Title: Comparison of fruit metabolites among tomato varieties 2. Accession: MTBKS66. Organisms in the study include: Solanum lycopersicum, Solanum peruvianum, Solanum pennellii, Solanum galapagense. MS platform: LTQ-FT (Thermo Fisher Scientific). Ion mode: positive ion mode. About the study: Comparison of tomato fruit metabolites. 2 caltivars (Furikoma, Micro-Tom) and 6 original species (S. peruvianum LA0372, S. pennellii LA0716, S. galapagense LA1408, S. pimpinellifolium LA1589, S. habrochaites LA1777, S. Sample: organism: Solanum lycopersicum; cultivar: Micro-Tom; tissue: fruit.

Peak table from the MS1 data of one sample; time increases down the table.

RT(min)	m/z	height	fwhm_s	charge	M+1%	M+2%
37.44	760.514	5.0e3	24	-	-	-
37.47	142.098	2.4e4	9	-	-	-
37.50	239.212	1.1e4	23	-	-	-
37.50	610.213	6.9e3	28	-	-	-
37.50	810.603	5.1e3	11	-	-	-
37.53	309.998	1.4e4	8	-	-	-
37.53	612.209	6.6e3	11	-	-	-
37.57	541.618	7.0e3	24	-	-	-
37.57	1101.734	5.5e3	17	-	-	-
37.57	756.529	4.3e3	17	-	-	-
37.60	198.185	1.0e4	30	-	-	-
37.60	1119.690	5.4e3	24	-	-	-
37.60	810.954	5.4e3	15	-	-	-
37.63	266.234	2.9e4	10	-	-	-
37.63	811.402	1.3e4	27	-	-	-
37.63	760.559	6.6e3	17	-	-	-
37.66	343.267	1.1e4	35	-	-	-
37.66	294.264	5.8e3	19	-	-	-
37.66	811.440	4.9e3	19	-	-	-
37.66	611.277	4.5e3	33	-	-	-
37.69	288.254	3.1e4	11	-	-	-
37.69	541.275	9.2e3	22	3	98	-
37.69	610.304	7.4e3	42	-	-	-
37.69	376.050	7.0e3	15	-	-	-
37.69	266.229	4.2e3	28	-	-	-
37.72	378.041	3.9e4	13	1	19	-
37.72	381.032	5.3e3	9	-	-	-
37.75	788.610	7.9e3	31	-	-	-
37.75	1124.645	4.5e3	13	-	-	-
37.78	610.296	1.4e4	128	-	-	-
37.78	780.547	1.4e4	48	-	-	-
37.78	810.436	1.4e4	154	-	-	-
37.78	1120.733	9.5e3	68	-	-	-
37.78	1141.661	8.8e3	107	-	-	-
37.78	772.551	8.5e3	55	-	-	-
37.81	478.287	3.5e4	13	-	-	-
37.81	382.030	1.4e4	21	-	-	-
37.84	1495.776	9.9e3	26	-	-	-
37.84	378.020	5.2e3	72	-	-	-
37.87	345.282	8.4e3	7	-	-	-
37.87	779.527	7.9e3	35	-	-	-
37.90	249.206	3.3e4	44	-	-	-
37.90	545.945	1.1e4	49	-	-	-
37.90	758.588	8.6e3	14	-	-	-
37.90	761.572	8.2e3	16	-	-	-
37.90	380.041	7.5e3	16	-	-	-
37.90	760.516	7.3e3	11	-	-	-
37.90	379.044	6.6e3	18	-	-	-
37.90	376.024	6.5e3	22	-	-	-
37.90	609.312	5.4e3	14	-	-	-
37.93	239.212	1.1e4	29	-	-	-
37.93	698.487	9.1e3	20	-	-	-
37.93	540.621	8.1e3	42	-	-	-
37.96	299.149	1.9e4	5	-	-	-
37.96	1023.458	1.5e4	11	1	46	-
37.99	446.255	2.0e4	11	-	-	-
37.99	432.244	1.3e4	14	-	-	-
37.99	1018.024	1.1e4	9	-	-	-
37.99	1125.689	1.0e4	44	-	-	-
37.99	795.244	9.8e3	9	-	-	-
38.02	299.149	3.2e4	9	-	-	-
38.02	502.281	2.7e4	11	-	-	-
38.02	531.276	2.3e4	7	-	-	-
38.02	460.270	1.5e4	16	-	-	-
38.02	790.226	1.2e4	18	-	-	-
38.05	867.375	5.5e4	12	1	50	-
38.05	415.217	4.5e4	9	-	-	-
38.05	432.233	3.2e4	12	1	26	-
38.05	516.297	1.8e4	9	-	-	-
38.05	358.369	1.8e4	9	-	-	-
38.05	453.169	1.3e4	16	-	-	-
38.05	792.223	1.3e4	12	-	-	-
38.08	649.387	2.6e4	11	1	48	-
38.08	794.240	2.5e4	14	-	-	-
38.08	610.214	5.8e3	9	-	-	-
38.14	143.118	1.2e4	42	-	-	-
38.14	249.202	3.3e3	13	-	-	-
38.17	266.233	4.0e4	16	-	-	-
38.17	308.001	1.9e4	67	-	-	-
38.17	381.036	1.7e4	17	-	-	-
38.17	782.551	6.7e3	9	-	-	-
38.17	810.604	4.3e3	11	-	-	-
38.20	1495.781	8.0e3	11	-	-	-
38.20	309.995	3.9e3	7	-	-	-
38.23	380.042	5.0e3	13	-	-	-
38.23	782.590	4.0e3	15	-	-	-
38.27	236.184	5.8e4	13	-	-	-
38.27	945.504	1.3e4	11	-	-	-
38.27	327.272	1.0e4	32	-	-	-
38.27	1120.734	9.2e3	13	-	-	-
38.27	790.563	7.0e3	15	-	-	-
38.30	382.030	1.4e4	19	-	-	-
38.33	249.206	2.9e4	7	-	-	-
38.33	778.558	9.3e3	151	-	-	-
38.33	609.241	6.7e3	53	-	-	-
38.36	249.206	3.1e4	26	-	-	-
38.36	688.420	1.3e4	29	-	-	-
38.36	469.347	1.1e4	32	-	-	-
38.36	784.574	5.1e3	26	-	-	-
38.39	540.939	1.6e4	28	-	-	-
38.39	810.385	1.2e4	11	-	-	-
38.39	271.188	6.4e3	26	-	-	-
38.42	381.036	2.6e4	32	-	-	-
38.42	1101.661	9.5e3	24	-	-	-
38.42	376.023	5.0e3	15	-	-	-
38.45	198.185	8.8e3	33	-	-	-
38.45	788.610	7.1e3	26	-	-	-
38.45	1139.616	6.1e3	20	-	-	-
38.45	1119.696	4.6e3	15	-	-	-
38.48	380.037	1.4e4	76	-	-	-
38.48	760.570	1.3e4	30	-	-	-
38.48	1253.535	6.2e3	18	-	-	-
38.51	812.419	9.6e3	36	-	-	-
38.54	740.525	9.7e3	118	-	-	-
38.54	546.279	8.1e3	45	-	-	-
38.57	779.545	6.1e4	189	-	-	-
38.57	778.523	2.1e4	38	1	44	-
38.57	826.525	1.6e4	34	-	-	-
38.57	452.278	1.3e4	7	-	-	-
38.57	239.212	1.2e4	82	-	-	-
38.57	1120.731	9.3e3	14	-	-	-
38.57	758.588	5.1e3	17	-	-	-
38.61	266.233	3.4e4	15	-	-	-
38.61	818.415	1.7e4	53	-	-	-
38.61	380.043	9.2e3	27	-	-	-
38.61	611.276	6.0e3	32	-	-	-
38.64	249.206	2.7e4	7	-	-	-
38.64	382.030	1.5e4	23	-	-	-
38.67	1495.786	1.0e4	16	-	-	-
38.70	142.098	2.1e4	29	-	-	-
38.70	524.363	1.3e4	34	-	-	-
38.70	762.594	1.1e4	40	-	-	-
38.70	609.312	7.5e3	61	-	-	-
38.72	760.604	7.4e3	62	-	-	-
38.78	520.311	1.3e4	11	-	-	-
38.78	540.956	5.3e3	10	-	-	-
38.80	1128.620	2.5e4	11	1	61	-
38.80	818.917	1.3e4	47	-	-	-
38.83	1039.678	2.4e4	8	-	-	-
38.83	142.098	2.1e4	6	-	-	-
38.83	1124.646	7.5e3	46	-	-	-
38.86	524.373	6.5e4	36	1	29	-
38.86	869.491	9.5e3	8	-	-	-
38.91	378.021	6.6e3	15	-	-	-
38.94	266.233	3.0e4	12	-	-	-
38.94	1125.689	9.7e3	42	-	-	-
38.94	759.557	7.2e3	40	-	-	-
38.96	309.998	1.8e4	85	-	-	-
38.99	377.038	1.2e4	45	-	-	-
39.02	142.098	1.6e4	21	-	-	-
39.05	780.547	1.3e4	122	-	-	-
39.05	758.554	1.3e4	40	-	-	-
39.05	376.050	5.8e3	77	-	-	-
39.08	540.629	5.8e3	33	-	-	-
39.14	266.233	3.7e4	28	-	-	-
39.17	249.206	2.8e4	36	-	-	-
39.17	327.272	9.9e3	16	-	-	-
39.21	610.213	9.5e3	18	-	-	-
39.24	1141.663	6.4e3	15	-	-	-
39.24	380.040	6.4e3	18	-	-	-
39.27	787.589	6.1e3	66	-	-	-
39.30	142.098	2.0e4	13	-	-	-
39.30	540.604	1.9e4	89	3	93	-
39.30	382.030	1.7e4	35	-	-	-
39.30	811.403	1.6e4	17	-	-	-
39.30	1139.620	9.6e3	20	-	-	-
39.30	784.572	9.2e3	20	-	-	-
39.30	788.610	8.1e3	13	-	-	-
39.30	758.588	4.7e3	9	-	-	-
39.33	812.621	9.0e3	15	-	-	-
39.36	540.956	6.2e3	28	-	-	-
39.36	378.020	4.6e3	26	-	-	-
39.39	609.292	4.5e4	874	-	-	-
39.39	143.118	9.1e3	16	-	-	-
39.42	142.098	1.8e4	16	-	-	-
39.45	308.001	2.1e4	24	-	-	-
39.45	309.998	1.9e4	38	-	-	-
39.45	782.552	1.3e4	60	-	-	-
39.45	198.185	1.0e4	11	-	-	-
39.45	540.621	9.8e3	75	-	-	-
39.45	610.305	6.3e3	22	-	-	-
39.48	266.233	3.3e4	31	-	-	-
39.48	760.604	1.2e4	56	-	-	-
39.48	760.562	8.0e3	9	-	-	-
39.48	810.344	6.2e3	11	-	-	-
39.51	698.487	7.6e3	13	-	-	-
39.54	381.036	2.5e4	48	-	-	-
39.54	810.885	1.3e4	17	-	-	-
39.57	346.093	3.5e4	7	-	-	-
39.57	308.001	1.8e4	26	-	-	-
39.60	778.523	1.9e4	18	-	-	-
39.60	545.945	1.4e4	22	-	-	-
39.60	143.118	9.1e3	13	-	-	-
39.60	784.572	7.5e3	55	-	-	-
39.62	346.093	5.0e4	6	-	-	-
39.62	540.604	2.1e4	63	-	-	-
39.62	348.090	1.6e4	8	-	-	-
39.62	1141.661	1.1e4	17	-	-	-
39.62	811.439	1.1e4	15	-	-	-
39.62	787.590	7.7e3	19	-	-	-
